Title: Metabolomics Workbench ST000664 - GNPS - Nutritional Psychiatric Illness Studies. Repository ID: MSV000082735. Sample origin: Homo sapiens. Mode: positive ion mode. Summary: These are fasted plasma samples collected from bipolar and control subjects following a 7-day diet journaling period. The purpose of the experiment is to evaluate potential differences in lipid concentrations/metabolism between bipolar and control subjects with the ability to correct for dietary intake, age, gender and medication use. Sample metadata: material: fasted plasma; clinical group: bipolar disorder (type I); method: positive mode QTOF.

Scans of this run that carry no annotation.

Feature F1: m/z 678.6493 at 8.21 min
{"peakList": {"59.063": 139, "130.128": 16, "148.135": 15, "262.254": 43, "413.305": 19, "580.528": 37, "580.557": 22, "643.547": 16, "660.642": 8, "661.420": 16, "678.647": 999}}

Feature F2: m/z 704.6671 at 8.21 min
{"peakList": {"59.064": 120, "184.073": 150, "185.078": 57, "610.595": 17, "628.598": 55, "646.616": 57, "669.589": 18, "704.673": 999}}

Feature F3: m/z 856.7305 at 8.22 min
{"peakList": {"59.063": 107, "184.074": 531, "600.484": 137, "618.629": 269, "640.576": 123, "640.598": 217, "658.639": 134, "662.604": 163, "673.535": 193, "676.661": 213, "694.657": 133, "694.685": 118, "761.503": 134, "764.586": 150, "764.599": 175, "780.670": 830, "791.543": 105, "791.581": 121, "797.536": 116, "798.628": 838, "798.656": 334, "798.681": 153, "823.668": 366, "824.674": 107, "825.649": 150, "835.649": 237, "836.682": 129, "838.715": 999}}

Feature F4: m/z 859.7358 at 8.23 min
{"peakList": {"184.074": 142, "801.684": 999, "859.729": 170}}

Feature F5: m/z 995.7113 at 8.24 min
{"peakList": {"184.074": 125, "801.682": 999, "995.714": 207}}

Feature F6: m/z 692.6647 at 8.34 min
{"peakList": {"59.063": 122, "184.073": 8, "427.327": 15, "577.538": 26, "616.575": 9, "616.603": 46, "632.421": 18, "657.581": 14, "692.665": 999}}

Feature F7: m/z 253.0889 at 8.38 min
{"peakList": {"59.063": 473, "88.938": 24, "114.953": 22, "116.969": 686, "134.979": 56, "152.989": 27, "195.037": 999, "253.090": 111}}

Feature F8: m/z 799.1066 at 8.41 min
{"peakList": {"100.112": 28, "184.073": 240, "217.017": 454, "264.271": 40, "411.047": 999, "587.046": 29, "605.076": 325, "618.614": 59, "739.561": 35, "759.592": 26, "760.590": 73, "780.658": 94, "781.560": 49, "796.643": 39, "799.108": 138}}

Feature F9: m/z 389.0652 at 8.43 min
{"peakList": {"116.968": 254, "134.979": 39, "195.036": 999, "371.053": 205, "389.065": 74}}

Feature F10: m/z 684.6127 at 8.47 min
{"peakList": {"88.077": 999, "203.182": 55, "280.262": 129, "281.248": 161, "313.283": 136, "355.062": 109, "422.389": 178, "422.397": 79, "429.090": 159, "619.522": 192, "648.610": 606, "648.631": 711, "666.633": 905, "666.668": 149}}

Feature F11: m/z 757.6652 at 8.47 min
{"peakList": {"59.063": 61, "184.071": 82, "239.238": 19, "295.202": 18, "313.214": 18, "323.226": 24, "343.243": 11, "484.369": 48, "635.496": 67, "636.488": 40, "637.497": 133, "637.518": 21, "695.517": 22, "696.510": 38, "696.529": 42, "697.515": 529, "698.514": 16, "722.557": 17, "757.656": 999}}

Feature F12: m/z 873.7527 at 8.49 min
{"peakList": {"184.073": 158, "815.698": 999, "873.750": 125}}

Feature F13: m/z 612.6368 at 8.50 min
{"peakList": {"247.244": 31, "264.268": 430, "313.273": 365, "339.287": 424, "577.514": 999, "579.541": 127, "594.606": 24, "595.509": 48, "612.645": 33}}

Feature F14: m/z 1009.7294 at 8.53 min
{"peakList": {"184.073": 119, "815.698": 999, "1009.729": 221}}

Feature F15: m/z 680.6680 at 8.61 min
{"peakList": {"59.063": 113, "236.242": 6, "264.269": 7, "333.280": 5, "381.300": 6, "439.204": 9, "495.262": 42, "551.324": 44, "575.516": 5, "603.028": 5, "604.598": 29, "607.391": 52, "621.034": 9, "621.543": 8, "622.608": 17, "645.581": 7, "662.638": 7, "663.452": 174, "680.664": 999}}

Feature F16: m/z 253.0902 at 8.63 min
{"peakList": {"59.063": 466, "88.938": 21, "114.953": 24, "116.969": 715, "134.979": 64, "152.989": 25, "195.037": 999, "253.092": 113}}

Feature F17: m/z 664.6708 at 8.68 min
{"peakList": {"59.063": 140, "124.971": 9, "268.294": 9, "278.286": 17, "279.292": 17, "339.290": 12, "369.345": 7, "495.267": 13, "496.262": 14, "552.335": 26, "606.620": 24, "608.404": 43, "616.647": 7, "620.983": 7, "628.626": 9, "629.538": 107, "645.624": 8, "646.592": 29, "646.644": 108, "647.538": 70, "664.669": 999}}

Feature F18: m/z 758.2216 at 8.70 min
{"peakList": {"86.100": 9, "147.066": 17, "184.073": 321, "221.083": 33, "281.051": 147, "299.063": 9, "326.964": 14, "341.021": 72, "355.069": 65, "359.037": 12, "415.038": 67, "429.089": 86, "475.013": 18, "496.355": 9, "503.109": 111, "698.504": 12, "755.765": 9, "756.130": 13, "758.221": 999}}

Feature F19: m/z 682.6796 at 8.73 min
{"peakList": {"59.063": 252, "253.272": 6, "264.269": 10, "265.263": 10, "265.276": 13, "282.278": 11, "589.604": 9, "606.626": 13, "619.624": 137, "619.669": 13, "624.383": 29, "637.631": 75, "647.582": 23, "664.457": 10, "664.647": 13, "665.455": 151, "665.523": 11, "682.678": 999}}

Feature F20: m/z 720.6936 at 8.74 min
{"peakList": {"59.063": 109, "184.073": 57, "369.348": 20, "579.537": 210, "605.558": 11, "635.522": 8, "635.542": 15, "644.632": 41, "662.543": 11, "720.697": 999}}

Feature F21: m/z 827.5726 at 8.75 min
{"peakList": {"184.074": 999, "185.078": 61, "217.017": 675, "633.540": 935, "647.653": 146, "654.608": 96, "658.611": 50, "767.598": 30, "767.649": 58, "769.616": 30, "778.610": 111, "779.608": 71, "780.587": 30, "798.130": 37, "809.708": 305, "815.704": 291, "816.699": 268, "817.696": 147, "827.575": 995}}

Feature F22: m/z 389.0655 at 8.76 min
{"peakList": {"116.968": 279, "134.979": 49, "195.036": 999, "371.053": 201, "389.067": 74}}

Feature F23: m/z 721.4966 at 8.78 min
{"peakList": {"59.063": 54, "184.072": 13, "195.042": 8, "264.265": 12, "370.353": 11, "451.211": 18, "451.234": 16, "580.529": 64, "721.492": 999}}

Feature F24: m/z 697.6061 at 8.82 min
{"peakList": {"59.063": 178, "147.120": 23, "161.133": 24, "215.177": 13, "258.223": 10, "293.212": 80, "294.214": 39, "311.224": 69, "312.221": 28, "369.191": 35, "369.350": 352, "370.355": 490, "580.520": 18, "580.562": 14, "582.534": 162, "680.569": 160, "697.605": 999}}

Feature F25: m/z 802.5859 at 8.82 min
{"peakList": {"184.073": 677, "185.076": 56, "267.268": 105, "285.277": 31, "341.305": 517, "359.315": 797, "427.250": 999, "483.388": 223, "619.464": 22, "743.455": 26, "767.540": 40, "784.685": 26, "785.563": 164, "802.584": 195}}

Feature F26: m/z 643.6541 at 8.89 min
{"peakList": {"267.269": 31, "268.273": 26, "341.305": 474, "342.308": 506, "606.621": 37, "607.565": 79, "608.565": 999, "609.603": 22, "609.828": 21, "610.184": 68, "626.577": 66}}

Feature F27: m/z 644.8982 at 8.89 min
{"peakList": {"341.305": 144, "342.309": 273, "343.312": 181, "607.566": 57, "608.569": 53, "609.570": 999, "627.584": 41}}

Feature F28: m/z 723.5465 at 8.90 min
{"peakList": {"323.226": 247, "341.237": 50, "341.304": 7, "379.253": 47, "397.259": 21, "603.505": 12, "607.493": 7, "621.508": 11, "663.519": 328, "681.549": 12, "706.502": 36, "723.540": 999}}

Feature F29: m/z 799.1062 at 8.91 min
{"peakList": {"184.073": 48, "217.018": 553, "393.038": 37, "411.045": 999, "525.429": 27, "587.056": 86, "605.076": 237, "607.585": 34, "799.098": 134}}

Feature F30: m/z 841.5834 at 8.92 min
{"peakList": {"184.073": 86, "217.019": 520, "647.557": 999, "823.723": 21, "841.583": 776}}

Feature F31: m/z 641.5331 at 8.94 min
{"peakList": {"195.036": 119, "267.269": 24, "341.305": 227, "342.305": 24, "371.052": 117, "389.065": 56, "565.095": 24, "606.555": 172, "607.563": 999, "608.539": 38, "625.574": 48, "641.542": 30}}

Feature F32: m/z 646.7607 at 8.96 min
{"peakList": {"342.309": 40, "343.311": 70, "344.313": 62, "345.317": 25, "609.570": 105, "610.575": 45, "611.577": 999, "629.590": 23}}

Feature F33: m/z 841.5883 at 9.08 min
{"peakList": {"184.072": 45, "217.017": 553, "647.557": 999, "841.584": 986}}

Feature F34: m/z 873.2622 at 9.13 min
{"peakList": {"59.063": 61, "184.074": 33, "195.037": 15, "253.092": 7, "575.501": 24, "600.513": 9, "647.562": 17, "679.452": 5, "755.715": 5, "760.229": 7, "811.511": 7, "813.486": 8, "813.589": 26, "814.573": 7, "815.697": 39, "823.680": 9, "837.670": 21, "855.732": 7, "873.266": 999}}

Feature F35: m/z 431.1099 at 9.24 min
{"peakList": {"116.968": 150, "134.978": 30, "195.036": 675, "237.083": 999, "431.111": 94}}

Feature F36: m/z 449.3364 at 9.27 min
{"peakList": {"59.063": 999, "116.972": 82, "118.102": 55, "195.035": 453, "197.040": 213, "253.092": 40, "255.005": 302, "391.075": 100, "449.336": 539}}

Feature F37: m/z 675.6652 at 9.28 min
{"peakList": {"360.352": 360, "638.576": 32, "640.626": 999, "642.287": 37, "658.640": 56, "675.662": 115}}

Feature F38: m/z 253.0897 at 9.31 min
{"peakList": {"59.063": 459, "88.938": 20, "114.953": 27, "116.968": 717, "134.979": 69, "152.988": 29, "195.037": 999, "253.091": 110}}

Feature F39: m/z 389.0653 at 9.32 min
{"peakList": {"116.968": 266, "134.978": 43, "195.036": 999, "371.055": 185, "389.066": 61}}

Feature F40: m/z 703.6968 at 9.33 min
{"peakList": {"124.999": 8, "184.073": 147, "342.310": 5, "343.259": 10, "344.260": 9, "356.078": 7, "599.426": 10, "636.605": 38, "640.626": 27, "643.692": 8, "685.550": 12, "686.437": 10, "701.308": 8, "703.693": 999}}

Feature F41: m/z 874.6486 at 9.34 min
{"peakList": {"217.018": 448, "601.516": 21, "680.618": 999, "874.646": 977}}

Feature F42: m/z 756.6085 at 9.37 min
{"peakList": {"100.111": 7, "184.073": 22, "337.243": 139, "338.241": 6, "355.256": 47, "360.350": 7, "397.296": 21, "416.302": 16, "483.356": 10, "573.501": 10, "636.534": 7, "696.586": 305, "714.589": 6, "756.606": 999}}

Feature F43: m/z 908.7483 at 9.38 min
{"peakList": {"184.074": 66, "355.075": 24, "597.487": 869, "599.503": 999, "611.465": 90, "613.475": 28, "617.522": 23, "649.508": 22, "680.625": 43, "823.662": 24, "873.695": 38, "891.708": 345}}

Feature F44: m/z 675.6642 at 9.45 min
{"peakList": {"360.352": 165, "640.628": 999, "675.664": 76}}

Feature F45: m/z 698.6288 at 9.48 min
{"peakList": {"341.305": 999, "397.328": 23, "607.568": 74, "681.602": 109, "698.623": 645}}

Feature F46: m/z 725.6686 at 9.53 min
{"peakList": {"59.063": 155, "326.311": 7, "413.262": 15, "469.362": 12, "542.487": 19, "666.477": 126, "666.523": 24, "725.663": 999}}

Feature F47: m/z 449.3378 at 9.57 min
{"peakList": {"59.062": 999, "59.082": 34, "255.101": 54, "391.237": 66, "449.337": 972}}

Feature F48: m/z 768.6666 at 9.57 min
{"peakList": {"59.063": 19, "109.104": 17, "149.134": 37, "151.075": 99, "163.148": 22, "177.090": 23, "184.074": 50, "191.106": 76, "203.175": 19, "205.119": 34, "217.198": 18, "219.138": 28, "369.354": 34, "383.318": 22, "395.292": 17, "397.329": 24, "397.378": 20, "409.287": 20, "409.376": 34, "477.435": 27, "491.398": 17, "495.384": 20, "533.439": 23, "579.537": 62, "750.726": 24, "751.627": 138, "751.656": 63, "768.662": 999}}

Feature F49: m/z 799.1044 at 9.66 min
{"peakList": {"217.017": 611, "393.037": 33, "411.047": 999, "587.052": 33, "605.074": 333, "799.104": 204}}

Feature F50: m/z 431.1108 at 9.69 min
{"peakList": {"116.967": 145, "134.978": 25, "195.035": 617, "237.082": 999, "431.110": 96}}

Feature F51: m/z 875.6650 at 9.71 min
{"peakList": {"59.063": 81, "116.971": 63, "184.076": 163, "185.073": 47, "195.035": 999, "263.231": 50, "520.521": 70, "547.454": 36, "573.481": 129, "575.505": 241, "576.512": 204, "578.536": 56, "595.472": 57, "601.516": 152, "602.507": 133, "703.623": 41, "779.594": 43, "817.709": 110, "839.691": 67, "857.722": 113, "858.779": 204, "866.683": 68}}
